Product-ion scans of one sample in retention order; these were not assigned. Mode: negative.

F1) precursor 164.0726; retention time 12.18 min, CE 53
51.0753|69;53.9483|55;91.9918|79;147.0466|100

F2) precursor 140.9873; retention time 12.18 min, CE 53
56.1326|55;58.6963|58;59.3851|69;85.3202|69;89.3363|91;91.9921|100;129.2353|72

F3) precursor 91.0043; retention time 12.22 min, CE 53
51.9215|73;80.6947|100

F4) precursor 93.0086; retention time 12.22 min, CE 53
56.0694|51;59.1554|49;83.6176|44;84.1914|47;93.0104|100

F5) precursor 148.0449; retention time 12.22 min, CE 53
50.8450|68;75.4542|91;115.2319|100;118.6597|84

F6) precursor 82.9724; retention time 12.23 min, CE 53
56.8609|85;58.2100|100;59.7069|87;59.8726|96

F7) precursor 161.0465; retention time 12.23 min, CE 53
106.9777|74;144.1224|87;144.1347|83;153.0728|100

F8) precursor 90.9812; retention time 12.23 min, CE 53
60.5831|96;61.6738|86;74.6574|96;81.3980|100

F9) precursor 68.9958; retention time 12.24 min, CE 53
53.6141|96;67.4845|100

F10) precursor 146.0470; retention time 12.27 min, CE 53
88.0861|31;91.9904|56;102.0572|100;124.9413|33;128.0365|45;146.0473|57

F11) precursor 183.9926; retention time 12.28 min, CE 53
68.9959|100;69.9993|51;78.0144|8;91.9893|25;91.9946|11;112.9870|11;113.9902|27;181.9716|9

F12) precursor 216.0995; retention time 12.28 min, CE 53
52.5429|27;53.1669|29;54.4677|25;88.0411|100;91.9909|58;129.7914|30;161.3752|31;216.0997|40

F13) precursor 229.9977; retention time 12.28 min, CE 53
50.9760|8;60.0562|9;68.9958|100;69.9994|29;91.9924|13;97.0799|9;113.9903|13

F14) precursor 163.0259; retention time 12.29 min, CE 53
52.2094|55;57.2385|72;85.7588|71;95.4062|74;98.8106|78;103.9814|63;106.7850|68;114.0450|100
161.0739|80

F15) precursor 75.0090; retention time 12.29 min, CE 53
53.7440|10;54.3345|10;64.5868|11;71.2440|11;72.5898|11;75.0091|100

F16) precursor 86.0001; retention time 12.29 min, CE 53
63.4426|24;66.9083|21;69.4574|22;86.0002|100

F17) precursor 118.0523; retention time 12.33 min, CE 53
72.0093|58;74.0250|100;91.9924|12;118.0525|37

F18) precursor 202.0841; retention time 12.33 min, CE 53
58.0299|22;88.0411|100;91.9925|35;98.0257|29;113.0371|57;159.9659|23;171.1571|20;198.9005|23
202.0856|25

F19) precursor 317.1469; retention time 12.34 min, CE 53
88.0411|100;91.9880|28;91.9934|40;101.0734|48;136.9760|30;158.0945|36;273.1197|49

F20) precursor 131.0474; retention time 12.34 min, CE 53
53.9153|74;60.0786|100;65.0054|95;83.4547|88

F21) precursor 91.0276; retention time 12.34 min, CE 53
74.2213|100

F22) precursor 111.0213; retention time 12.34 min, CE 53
78.9594|100;81.1083|8;91.9933|8;111.0215|18

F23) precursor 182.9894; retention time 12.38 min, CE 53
68.9958|100;112.9871|26

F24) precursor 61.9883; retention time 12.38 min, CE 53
61.9883|100

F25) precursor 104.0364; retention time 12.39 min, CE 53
72.0093|61;74.0250|100;78.9815|5;91.9921|7;104.0366|47

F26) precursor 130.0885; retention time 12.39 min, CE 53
61.9884|100;88.0411|34;91.9893|38;130.0885|28

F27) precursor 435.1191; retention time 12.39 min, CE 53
75.0433|35;128.0373|74;144.1522|37;415.3431|40;418.0387|43;435.1201|100

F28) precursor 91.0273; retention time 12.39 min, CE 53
64.2060|91;73.7251|100

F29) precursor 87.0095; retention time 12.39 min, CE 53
68.1115|63;72.5399|69;79.6177|71;82.5304|78;87.0094|100

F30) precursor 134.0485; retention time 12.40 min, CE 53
52.9662|34;63.0258|36;72.0176|60;107.0378|47;116.0088|74;134.0488|100

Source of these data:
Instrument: Thermo Q Exactive Orbitrap
Run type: pooled QC
Run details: material: Duodenum; treatment group: Quality Control; chromatography: HILIC; Merck SeQuant ZIC-HILIC (150 x 2.1 mm, 5 µm)
Dataset: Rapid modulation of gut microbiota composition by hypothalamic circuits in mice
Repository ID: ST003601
